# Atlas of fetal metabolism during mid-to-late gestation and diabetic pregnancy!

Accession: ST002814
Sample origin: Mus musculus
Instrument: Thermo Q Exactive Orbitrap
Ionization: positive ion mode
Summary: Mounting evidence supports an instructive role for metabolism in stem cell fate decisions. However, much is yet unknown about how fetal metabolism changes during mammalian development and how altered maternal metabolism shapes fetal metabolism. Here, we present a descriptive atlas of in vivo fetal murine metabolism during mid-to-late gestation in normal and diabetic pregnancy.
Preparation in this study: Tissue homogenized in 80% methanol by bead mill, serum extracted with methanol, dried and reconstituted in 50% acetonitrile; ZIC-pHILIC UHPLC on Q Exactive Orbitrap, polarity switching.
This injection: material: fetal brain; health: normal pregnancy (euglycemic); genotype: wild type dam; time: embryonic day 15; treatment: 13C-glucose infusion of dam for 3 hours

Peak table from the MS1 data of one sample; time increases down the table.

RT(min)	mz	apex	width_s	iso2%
6.39	72.0814	3.4e4	19	-
6.39	129.0659	2.5e4	41	-
6.44	203.0524	1.4e5	26	-
6.44	596.2156	1.1e5	22	-
6.44	144.9820	9.9e4	119	-
6.44	298.0960	4.7e4	54	-
6.44	260.0737	4.4e4	19	-
6.44	102.0916	3.7e4	79	-
6.44	230.1136	3.5e4	26	-
6.44	236.1496	3.5e4	19	-
6.44	182.0481	3.0e4	16	-
6.44	206.1020	2.7e4	26	-
6.44	276.1438	2.5e4	13	-
6.44	151.0965	1.9e4	29	-
6.44	195.1218	1.9e4	32	-
6.44	118.1003	1.9e4	13	-
6.44	401.2467	1.8e4	29	-
6.50	269.0391	1.4e5	19	-
6.50	180.0865	1.1e5	22	-
6.50	212.0625	1.1e5	13	-
6.50	139.0177	6.7e4	72	-
6.50	213.0156	4.9e4	16	-
6.50	279.1181	3.8e4	16	-
6.50	104.0595	3.6e4	19	-
6.50	136.0616	3.5e4	60	-
6.50	254.0689	3.5e4	26	-
6.50	334.1390	3.2e4	19	-
6.50	277.0888	3.2e4	29	-
6.50	116.1435	3.1e4	26	-
6.50	192.1592	2.9e4	35	-
6.50	238.0917	2.9e4	19	-
6.50	291.0209	2.8e4	19	-
6.50	228.1955	2.6e4	48	-
6.50	118.0726	2.2e4	26	-
6.50	234.9975	1.5e4	13	-
6.55	167.0482	1.4e5	26	-
6.55	342.2016	5.5e4	23	-
6.55	262.1282	5.0e4	19	-
6.55	164.0665	4.7e4	53	-
6.55	198.0969	3.9e4	32	-
6.55	810.1315	3.7e4	19	-
6.55	104.0995	3.3e4	29	-
6.55	252.1439	3.2e4	60	-
6.55	275.1343	2.8e4	19	-
6.55	104.0673	2.3e4	16	-
6.55	199.1689	2.1e4	29	-
6.55	204.0775	2.1e4	16	-
6.55	274.1756	1.7e4	23	-
6.55	170.1517	1.6e4	13	-
6.55	150.1205	1.5e4	16	-
6.55	452.3206	1.5e4	23	-
6.55	305.1271	1.4e4	13	-
6.55	196.0731	1.3e4	16	-
6.61	259.0920	1.8e5	23	-
6.61	192.0500	1.7e5	44	-
6.61	225.0713	9.6e4	44	-
6.61	256.1651	8.5e4	60	-
6.61	204.0977	8.0e4	26	-
6.61	210.0606	6.6e4	26	-
6.61	76.0399	6.2e4	57	-
6.61	202.0710	5.7e4	29	-
6.61	413.0965	3.6e4	19	-
6.61	209.0768	3.5e4	23	-
6.61	168.0765	3.2e4	29	-
6.61	487.2121	2.9e4	19	-
6.61	295.1132	2.4e4	23	-
6.61	203.0742	2.4e4	23	-
6.61	123.0553	2.3e4	35	-
6.61	289.0482	1.8e4	13	-
6.61	190.0496	1.8e4	26	-
6.61	332.1847	1.6e4	29	-
6.61	272.1335	1.6e4	13	-
6.66	344.0884	8.1e4	32	-
6.66	183.0432	4.9e4	29	-
6.66	330.1288	3.0e4	19	-
6.66	207.1589	2.6e4	54	-
6.66	349.0470	2.4e4	16	-
6.66	192.0653	2.0e4	13	-
6.66	231.1163	1.5e4	13	-
6.66	190.0342	1.4e4	13	-
6.71	211.0882	1.7e5	19	-
6.71	241.1290	1.7e5	26	-
6.71	332.0745	8.4e4	25	-
6.71	176.1279	7.8e4	22	-
6.71	440.2049	6.6e4	41	-
6.71	200.1127	5.9e4	19	-
6.71	120.0785	5.5e4	13	-
6.71	189.1062	4.6e4	22	-
6.71	208.0781	4.3e4	25	-
6.71	248.1123	4.0e4	26	-
6.71	574.0931	3.2e4	22	-
6.71	184.0895	3.0e4	16	-
6.71	371.0990	2.5e4	16	-
6.71	261.1549	2.5e4	19	-
6.71	401.1757	2.4e4	22	-
6.71	360.1393	2.2e4	32	-
6.71	165.0755	2.0e4	16	-
6.71	309.0413	1.9e4	13	-
6.71	141.1133	1.9e4	38	-
6.71	210.0970	1.7e4	16	-
6.71	192.0862	1.4e4	22	-
6.77	212.0146	1.6e5	16	-
6.77	350.1009	9.9e4	22	-
6.77	212.0864	9.7e4	26	-
6.77	384.1490	8.9e4	29	-
6.77	302.1438	5.4e4	19	-
6.77	221.0419	4.6e4	22	-
6.77	228.1074	4.2e4	51	-
6.77	260.1713	3.9e4	19	-
6.77	349.1392	3.9e4	19	-
6.77	212.0736	3.7e4	38	-
6.77	441.1540	3.7e4	22	-
6.77	190.0819	3.3e4	22	-
6.77	348.9478	3.1e4	16	-
6.77	234.1331	2.9e4	38	-
6.77	469.1588	2.8e4	16	-
6.77	349.2907	2.8e4	22	-
6.77	387.0182	2.8e4	13	-
6.77	290.2684	2.1e4	35	-
6.77	375.1165	1.8e4	16	-
6.77	210.0848	1.3e4	16	-
6.82	406.1312	1.9e5	28	-
6.82	212.1768	1.7e5	35	-
6.82	233.0628	1.5e5	22	-
6.82	164.0291	1.2e5	22	-
6.82	120.0463	1.1e5	19	-
6.82	120.0727	7.9e4	22	-
6.82	120.0565	7.4e4	18	-
6.82	372.0828	6.6e4	22	-
6.82	236.0727	5.7e4	19	-
6.82	212.1083	5.5e4	19	-
6.82	213.0846	5.2e4	19	-
6.82	235.0800	4.9e4	85	-
6.82	102.1281	4.9e4	25	-
6.82	292.1020	4.5e4	19	-
6.82	422.1050	3.6e4	25	-
6.82	135.0844	3.3e4	22	-
6.82	219.0973	3.3e4	32	-
6.82	124.0969	2.3e4	35	-
6.82	135.0666	1.8e4	32	-
6.87	120.0715	1.6e5	12	-
6.87	198.0427	1.4e5	19	-
6.87	181.0330	1.2e5	16	-
6.87	120.0538	1.1e5	16	-
6.87	205.1181	1.0e5	22	-
6.87	332.0945	1.0e5	19	-
6.87	239.1233	1.0e5	12	-
6.87	193.0946	9.9e4	22	-
6.87	314.0840	9.6e4	16	-
6.87	120.0746	9.6e4	18	-
6.87	396.1282	9.3e4	19	-
6.87	503.2074	8.6e4	19	-
6.87	232.0423	8.5e4	19	-
6.87	174.0760	7.8e4	16	-
6.87	429.1705	6.4e4	19	-
6.87	274.0915	5.8e4	22	-
6.87	234.0663	4.5e4	22	-
6.87	220.0243	4.2e4	12	-
6.87	209.0686	3.7e4	22	-
6.87	323.9976	3.6e4	12	-
6.87	346.1236	3.5e4	19	-
6.87	392.1203	3.4e4	16	-
6.87	373.2073	3.3e4	19	-
6.87	231.0973	3.0e4	22	-
6.87	250.0852	2.8e4	12	-
6.87	487.2787	2.8e4	13	-
6.87	187.1074	2.6e4	22	-
6.87	158.0212	2.6e4	12	-
6.87	249.0366	2.2e4	16	-
6.87	429.1579	2.1e4	16	-
6.87	188.0916	1.6e4	22	-
6.92	212.1297	1.8e5	51	-
6.92	310.1125	1.7e5	22	-
6.92	358.1965	1.7e5	19	-
6.92	279.0471	1.6e5	15	-
6.92	148.0602	1.1e5	18	-
6.92	380.1505	1.0e5	15	-
6.92	312.1161	9.4e4	15	-
6.92	401.2135	9.4e4	22	-
6.92	217.0678	6.3e4	12	-
6.92	308.0903	5.6e4	38	-
6.92	212.1115	5.1e4	25	-
6.92	176.0914	4.7e4	38	-
6.92	208.0636	4.5e4	19	-
6.92	212.0543	3.9e4	41	-
6.92	228.1227	3.8e4	54	-
6.92	311.1076	3.7e4	28	-
6.92	230.0268	3.6e4	38	-
6.92	502.2745	3.5e4	12	-
6.92	245.1128	3.2e4	38	-
6.92	327.1027	2.9e4	16	-
6.92	402.1321	2.5e4	12	-
6.97	120.0837	1.7e5	19	-
6.97	212.0109	1.5e5	15	-
6.97	188.1028	1.3e5	25	-
6.97	189.0867	1.3e5	15	-
6.97	84.0449	8.3e4	15	-
6.97	250.1497	6.7e4	19	-
6.97	474.1605	6.4e4	15	-
6.97	218.1496	3.6e4	15	-
6.97	170.0422	3.3e4	12	-
7.02	361.0866	1.8e5	12	-
7.02	385.1534	1.4e5	16	-
7.02	258.1319	1.2e5	16	-
7.02	223.0808	1.1e5	15	-
7.02	106.0865	4.4e4	51	-
7.08	262.1027	1.9e5	12	-
7.08	469.1969	1.7e5	12	-
7.08	184.0731	1.4e5	19	-
7.08	86.0961	7.1e4	15	-
7.13	258.0511	1.8e5	21	-
7.13	283.1093	1.2e5	16	-
7.18	86.0605	8.8e4	28	-
7.28	468.1076	2.1e5	21	-
7.28	301.1261	1.9e5	15	-
7.28	523.0461	1.2e5	30	-
7.32	507.1198	1.4e5	12	-
7.32	503.0605	1.3e5	15	-
7.32	90.0780	9.7e4	30	-
7.32	115.0502	9.7e4	33	-
7.32	90.0646	9.3e4	30	-
7.38	129.0658	2.0e5	21	-
7.38	598.0984	1.5e5	24	-
7.38	520.0851	1.3e5	15	-
7.38	249.1552	1.2e5	18	-
7.38	90.0461	8.3e4	18	-
7.43	272.0903	2.1e5	18	-
7.43	522.1189	2.0e5	18	-
7.43	127.0190	1.7e5	21	-
7.43	485.0696	1.6e5	18	-
7.43	126.0418	1.5e5	15	-
7.43	325.1534	1.2e5	27	-
7.58	358.1632	1.7e5	18	-
7.58	192.0498	1.5e5	15	-
7.58	768.1196	9.7e4	18	-
7.58	367.1493	9.2e4	12	-
7.58	112.0231	9.0e4	18	-
7.58	171.0763	8.8e4	15	-
7.58	559.1568	8.1e4	12	-
7.58	124.0870	7.5e4	201	-
7.63	87.0555	7.0e4	12	-
7.63	773.0756	6.8e4	12	-
7.63	150.0800	6.6e4	9	-
7.68	683.1341	1.5e5	12	-
7.68	361.1819	1.3e5	15	-
7.68	161.1280	8.6e4	15	-
7.68	157.0736	5.8e4	18	-
7.68	172.1330	5.8e4	18	-
7.73	308.0297	1.1e5	15	-
7.73	179.0482	8.4e4	21	-
7.73	229.0849	8.3e4	12	-
7.73	128.0705	5.4e4	12	-
7.73	266.1229	5.0e4	15	-
7.73	146.1652	4.0e4	27	-
7.78	104.0418	2.0e5	15	-
7.78	207.1339	1.4e5	15	-
7.78	104.0756	1.3e5	12	-
7.78	104.0862	1.2e5	15	-
7.78	104.0848	1.0e5	18	-
7.78	104.0781	9.2e4	18	-
7.78	98.9819	8.9e4	27	-
7.78	293.1338	8.8e4	12	-
7.78	741.1847	8.2e4	15	-
7.78	227.1134	7.8e4	15	-
7.78	309.1286	6.8e4	15	-
7.78	104.0649	6.6e4	15	-
7.78	400.2432	4.9e4	18	-
7.78	297.1473	4.8e4	12	-
7.83	105.0680	1.6e5	15	-
7.83	513.1384	1.5e5	30	-
7.83	519.1779	1.0e5	12	-
7.83	523.1459	9.0e4	12	-
7.83	265.0231	7.9e4	18	-
7.83	288.0743	6.8e4	21	-
7.83	106.1066	5.3e4	18	-
7.88	287.1361	1.7e5	18	-
7.88	98.9830	1.6e5	15	-
7.88	185.1030	1.2e5	27	-
7.88	273.0746	1.0e5	24	-
7.88	198.0524	9.6e4	18	-
7.88	150.0467	6.8e4	30	-
7.88	135.1015	6.6e4	21	-
7.88	86.0516	5.5e4	33	-
7.93	148.0540	1.7e5	27	-
7.93	104.0561	1.3e5	15	-
7.93	151.0672	8.2e4	27	-
7.93	203.1140	8.0e4	18	-
7.93	91.2860	7.8e4	33	-
7.93	425.0427	4.8e4	33	-
7.97	84.0449	1.7e5	12	-
7.97	86.0962	1.5e5	21	-
7.97	150.1158	9.0e4	27	-
7.97	103.0586	7.9e4	21	-
7.97	175.1083	5.1e4	21	-
7.97	71.0716	3.0e4	25	-
8.03	339.1072	1.9e5	21	-
8.03	148.0400	1.5e5	33	-
8.03	149.0574	1.3e5	24	-
8.03	156.0417	1.1e5	21	-
8.03	91.7838	8.2e4	18	-
8.03	149.0153	8.1e4	27	-
8.03	119.0897	6.7e4	128	-
8.03	148.0840	6.1e4	27	-
8.03	264.0542	6.0e4	46	-
8.03	104.1066	5.4e4	30	-
8.08	389.1206	2.0e5	24	-
8.08	246.0790	1.9e5	31	-
8.08	148.0664	1.4e5	19	-
8.08	148.0416	1.3e5	25	-
8.08	367.0661	1.2e5	15	-
8.08	71.0729	1.1e5	15	-
8.08	185.0504	9.7e4	25	-
8.08	80.9733	8.5e4	18	-
8.08	433.3302	6.8e4	197	-
8.08	149.0439	6.1e4	27	-
8.08	146.9802	4.2e4	227	-
8.13	301.1265	1.7e5	16	-
8.13	331.0690	1.6e5	18	-
8.13	168.0436	1.5e5	25	-
8.13	148.0139	1.3e5	30	-
8.13	222.0287	1.3e5	28	-
8.13	263.0540	1.2e5	55	-
8.13	264.0472	1.0e5	46	-
8.13	152.0471	1.0e5	824	-
8.13	514.1355	9.5e4	21	-
8.13	353.1077	9.5e4	27	-
8.13	359.1473	9.2e4	31	-
8.13	164.0915	7.6e4	19	-
8.13	230.1397	7.3e4	181	-
8.18	184.0109	1.8e5	25	-
8.18	336.1396	1.5e5	19	-
8.18	175.0899	1.2e5	304	-
8.18	88.0398	1.0e5	22	-
8.18	359.1207	8.8e4	19	-
8.18	282.2787	8.7e4	208	-
8.18	400.2434	7.3e4	330	-
8.18	384.1139	6.7e4	19	-
8.18	298.0961	5.5e4	19	-
8.18	113.0712	4.0e4	16	-
8.23	198.0368	1.8e5	16	-
8.23	116.0344	1.2e5	16	-
8.23	212.1756	7.9e4	55	-
8.23	279.1182	6.1e4	25	-
8.23	106.0865	3.6e4	41	-
8.29	428.1784	1.4e5	16	-
8.29	98.9843	1.3e5	16	-
8.29	137.0547	1.3e5	22	-
8.29	360.1495	7.9e4	34	-
8.29	221.1128	5.5e4	22	-
8.29	485.1287	5.4e4	12	-
8.29	373.1631	4.5e4	19	-
8.34	511.0959	1.5e5	19	-
8.34	302.0630	1.4e5	22	-
8.34	112.0508	9.7e4	19	-
8.34	306.0578	9.4e4	12	-
8.34	275.0522	8.9e4	19	-
8.34	238.0919	5.7e4	22	-
8.34	308.0648	5.0e4	12	-
8.34	198.0128	4.5e4	12	-
8.34	381.0784	4.2e4	12	-
8.34	270.1000	4.0e4	12	-
8.34	284.0524	3.8e4	16	-
8.34	306.0750	3.1e4	28	-
8.39	195.0029	1.6e5	19	-
8.39	282.1179	1.3e5	22	-
8.39	359.0961	9.1e4	19	-
8.39	88.1126	8.8e4	19	-
8.39	320.0734	6.9e4	16	-
8.39	193.0576	6.2e4	16	-
8.39	187.0187	5.0e4	22	-
8.39	186.1600	3.4e4	22	-
8.39	360.0599	2.7e4	16	-
8.39	140.0106	2.6e4	16	-
8.44	431.0719	1.1e5	19	-
8.44	310.1125	4.2e4	22	-
8.44	332.1558	2.7e4	16	-
8.44	279.1282	2.3e4	19	-
8.44	247.0928	2.3e4	50	-
8.49	205.0816	1.2e5	22	-
8.49	172.0717	1.1e5	25	-
8.49	212.0120	1.1e5	28	-
8.49	263.0493	9.9e4	46	-
8.49	149.0830	9.2e4	41	-
8.49	395.1084	8.1e4	19	-
8.49	164.0553	6.4e4	22	-
8.49	340.0271	5.9e4	31	-
8.49	600.0495	5.8e4	13	-
8.49	508.1083	4.9e4	19	-
8.49	276.0837	3.4e4	13	-
8.49	384.0557	3.4e4	13	-
8.49	347.0243	3.3e4	16	-
8.49	154.0442	3.0e4	749	-
8.49	166.0972	2.2e4	59	-
8.49	111.0555	1.9e4	212	-
8.49	261.9378	1.6e4	19	-
8.49	262.0952	1.5e4	13	-
8.55	450.0178	1.6e5	16	-
8.55	342.0688	1.4e5	19	-
8.55	855.0645	1.2e5	16	-
8.55	611.0993	1.2e5	19	36
